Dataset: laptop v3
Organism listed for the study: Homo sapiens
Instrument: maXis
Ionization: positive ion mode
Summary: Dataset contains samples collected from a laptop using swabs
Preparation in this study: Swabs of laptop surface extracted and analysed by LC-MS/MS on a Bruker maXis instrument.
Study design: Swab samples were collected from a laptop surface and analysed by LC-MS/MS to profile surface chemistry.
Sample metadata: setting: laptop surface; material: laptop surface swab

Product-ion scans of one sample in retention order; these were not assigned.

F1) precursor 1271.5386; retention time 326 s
171.0948	15
209.1219	12
227.1319	22
266.1740	10
365.2221	11
368.7343	10
514.3075	10
542.3315	13
579.2820	16
595.3564	12
776.4487	10
871.5112	11
971.4210	13
1031.5065	10
1034.4795	10
1091.4672	12
1211.5035	20
1271.5299	100

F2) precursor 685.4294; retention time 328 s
119.0901	13
135.1151	12
149.0974	12
171.1044	11
185.1338	10
198.1023	13
213.1119	12
233.1904	19
245.1336	16
246.1422	10
295.1605	11
360.2081	11
363.2075	10
373.1963	15
437.1863	14
461.2966	10
683.3849	33
685.4245	100

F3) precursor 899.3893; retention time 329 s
117.0704	29
119.0867	35
145.1033	46
147.1181	29
161.0934	27
177.1264	32
227.1263	26
337.2176	43
397.2456	26
479.2397	29
599.2852	36
659.3190	32
779.3418	36
839.3571	26
840.3721	61
841.3948	29
897.4904	31
899.3790	100

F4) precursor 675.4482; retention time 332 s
105.0684	41
121.0641	41
133.1012	44
155.0873	48
171.0973	41
172.1238	40
201.0883	42
205.1183	40
223.1494	39
227.1354	49
229.1208	43
281.1471	49
361.1923	52
365.1336	58
485.2885	41
491.3049	39
673.3525	51
673.3939	100

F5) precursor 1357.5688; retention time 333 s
184.0750	19
221.1131	18
293.2126	20
475.4581	17
496.5516	18
569.3770	20
601.3971	18
663.3398	20
687.3373	18
699.4146	18
1177.5063	18
1237.4971	36
1237.5354	31
1238.5033	34
1297.5342	44
1298.5343	30
1299.5613	22
1357.5635	100

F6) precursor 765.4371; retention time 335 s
101.1008	16
109.0677	13
163.1088	17
195.1439	13
295.1129	14
335.1833	13
351.2092	20
376.2372	12
437.2146	25
439.1593	14
459.2475	16
473.2287	12
577.3369	21
578.3398	15
579.3216	14
581.3406	17
763.4386	24
765.4374	100

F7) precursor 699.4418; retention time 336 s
105.0740	8
118.0766	8
139.0739	10
163.1112	10
171.1028	9
211.0946	10
227.1287	13
321.1872	8
361.2365	8
387.2103	9
401.2239	8
435.2633	8
511.3392	17
653.3654	13
679.3795	8
681.4293	8
697.4164	25
699.4390	100

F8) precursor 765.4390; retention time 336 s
125.0971	13
153.0938	16
164.0874	14
171.0975	13
184.0699	25
209.1207	14
211.0945	13
228.1319	13
249.1120	13
351.2180	18
437.2231	23
459.2500	17
577.2830	13
577.3365	21
762.4272	14
763.4175	20
763.4700	14
765.4411	100

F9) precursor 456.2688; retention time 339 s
106.1038	12
108.9514	10
111.0767	11
127.1146	11
133.1009	10
137.1366	12
139.0551	13
155.1603	10
163.1086	13
191.9707	11
193.1213	11
246.1090	12
292.9374	12
293.2132	10
339.1982	10
345.2997	11
453.3193	15
456.2672	100

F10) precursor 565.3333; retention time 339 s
151.1220	16
171.1096	17
183.1181	16
184.0719	20
229.1602	18
245.1386	26
248.1708	16
267.1525	23
307.0887	21
333.1942	17
361.2353	16
377.2329	17
392.1938	17
446.2987	16
447.2711	22
505.3079	21
562.3409	19
563.3521	100

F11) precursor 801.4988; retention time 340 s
121.1232	11
123.0803	16
177.1268	12
227.1257	15
265.2014	12
273.1026	11
317.0543	16
365.2409	15
373.2114	14
389.2652	14
402.1801	12
461.3211	13
519.3390	15
543.3874	23
617.4036	12
783.3583	12
799.4474	16
801.4959	100

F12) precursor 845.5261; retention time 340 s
121.1013	25
163.1509	34
184.0728	56
227.1297	32
275.1801	25
279.1428	25
301.0692	26
327.1610	31
349.1909	38
501.2870	30
632.3638	26
634.3741	31
657.4845	25
731.4312	26
843.3990	26
843.4666	50
843.5294	60
845.5181	100

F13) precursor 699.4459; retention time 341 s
135.0838	3
135.1142	4
171.1015	3
219.1360	3
227.1261	4
249.1479	4
282.1242	4
365.1393	3
511.3331	6
512.3414	7
513.3409	5
559.3242	3
681.4396	7
682.4409	5
695.4158	5
696.4210	4
697.4299	9
699.4449	100

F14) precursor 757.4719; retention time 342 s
111.0788	15
119.0801	15
125.0956	19
167.1053	16
177.0872	17
227.1286	17
228.1328	17
239.1339	15
265.7621	14
365.1344	27
413.2221	20
415.2288	17
417.2512	17
557.2914	15
739.4354	14
754.4595	21
755.4578	27
757.4636	100

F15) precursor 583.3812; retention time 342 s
91.0506	27
97.0999	25
107.0846	24
109.1029	25
117.9319	28
204.0744	25
209.1478	42
225.1263	24
315.1924	35
321.1144	24
339.2505	31
365.1337	43
395.2750	30
567.3415	30
580.3438	29
581.3316	36
581.3668	80
583.3848	100

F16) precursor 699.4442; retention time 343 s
123.0810	11
133.0980	7
145.0998	6
175.1517	8
210.1410	6
277.1893	7
288.1562	7
333.2075	6
361.1940	14
365.1367	9
366.1446	7
377.2494	6
511.3412	9
512.3354	7
512.3877	6
601.3882	6
697.4260	13
699.4442	100

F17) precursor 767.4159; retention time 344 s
125.0941	42
131.0908	53
135.1182	51
175.0768	52
211.1003	53
307.1921	45
365.1289	50
365.1953	43
439.2317	45
497.3264	47
564.3073	50
579.3829	41
580.3030	50
606.3333	44
763.5007	43
765.4193	43
765.4482	95
765.4695	100

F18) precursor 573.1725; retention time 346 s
105.0420	4
143.0793	5
189.1595	5
233.0790	15
261.1011	5
267.1628	5
279.1515	5
290.1407	4
333.2011	5
377.1953	6
381.0928	9
386.2264	4
401.2314	4
515.3189	4
563.3721	4
571.3141	6
571.3748	5
573.1736	100

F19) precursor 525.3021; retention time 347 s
111.0829	10
133.1029	9
143.0832	9
157.1079	9
163.1122	9
175.0842	9
175.1448	10
185.1308	11
201.1560	9
216.1210	9
223.0929	9
289.8922	9
305.1056	9
383.3049	16
492.3915	9
523.3058	23
523.3718	10
525.3009	100

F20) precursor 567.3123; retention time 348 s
125.0932	20
134.8244	18
165.0826	21
171.0991	25
209.1185	18
211.0905	36
225.1051	23
265.1006	17
358.2435	27
366.1358	19
379.2041	32
391.2616	18
465.1985	22
547.3704	19
564.3499	33
565.3021	100
565.3649	58
567.3087	68

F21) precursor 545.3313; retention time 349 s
103.0533	31
107.0834	44
109.0985	47
133.0992	31
182.1270	30
193.1191	45
227.1284	52
274.1481	29
281.1758	31
291.1541	34
303.1182	30
345.2022	33
357.2250	73
365.1347	94
366.1364	37
415.2415	35
448.2642	31
545.3370	100

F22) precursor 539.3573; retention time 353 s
105.0335	25
119.0896	17
147.1174	24
153.0898	18
166.1368	18
217.1478	17
217.1713	17
245.1477	24
251.1973	16
261.2037	17
271.1305	17
335.2336	17
366.1260	17
415.0657	17
422.2265	16
523.3185	18
537.3351	34
539.3561	100

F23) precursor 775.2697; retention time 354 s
95.0553	5
141.0880	5
171.1064	7
189.1619	5
199.1469	6
213.1093	7
365.1355	100
366.1390	25
367.1378	8
431.2361	8
433.2515	11
435.2710	9
435.3145	5
497.3134	5
591.3105	5
771.4430	5
772.4258	5
772.4774	7

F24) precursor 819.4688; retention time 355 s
135.1192	16
163.0704	14
191.1108	15
243.0903	13
277.1756	12
313.2705	12
365.1350	11
401.1737	11
477.2877	18
477.3320	12
479.3013	11
497.3050	13
525.2809	11
563.2289	43
659.3533	23
815.4853	10
817.4730	19
819.4680	100

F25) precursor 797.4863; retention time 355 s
165.0800	11
171.1030	20
184.0743	17
191.1370	13
217.1423	42
218.1454	15
239.2406	12
240.2408	15
313.2744	100
314.2757	24
332.2913	11
365.1313	24
366.1425	15
443.2006	16
455.3706	29
456.3865	34
793.5218	14
795.4542	14

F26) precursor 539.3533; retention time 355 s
91.8891	19
95.0818	19
129.8560	19
137.1107	18
157.0970	28
171.1037	28
189.1730	19
217.1510	19
248.1748	20
257.1819	18
267.1159	35
270.1656	19
277.1259	19
287.1424	20
287.1896	18
293.2545	19
537.3343	53
539.3566	100

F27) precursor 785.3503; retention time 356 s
74.9563	10
142.9416	20
176.1117	11
223.1461	11
227.1251	10
228.1313	10
283.1566	10
323.1409	10
365.1386	23
369.1536	12
443.2037	100
444.2066	36
445.1924	11
445.2619	18
447.2681	21
449.2879	12
723.4800	11
783.4837	16

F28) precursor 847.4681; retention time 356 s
211.0932	3
243.0820	3
313.2721	4
347.0934	6
365.1356	3
405.1385	9
406.1501	3
429.1715	14
430.1736	4
497.3109	8
591.2261	29
592.2319	9
593.2324	4
659.3593	19
660.3615	7
685.4108	12
686.4151	5
847.4669	100

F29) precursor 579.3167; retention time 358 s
129.0576	16
171.1032	25
179.1412	16
209.0719	20
223.1426	16
235.1012	16
277.1861	22
307.2178	23
311.1233	15
317.1217	16
365.1409	28
391.2018	17
392.2109	16
393.2267	21
412.2278	19
576.3242	47
577.3325	57
579.3157	100

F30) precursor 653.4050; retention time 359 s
125.0002	8
148.1204	4
151.1085	5
184.0740	48
185.0759	9
185.0999	4
197.1042	4
201.1247	4
215.1389	4
222.1406	4
271.1671	4
347.2140	4
379.2204	4
465.2975	12
635.3924	7
650.4040	6
651.4211	23
653.4024	100
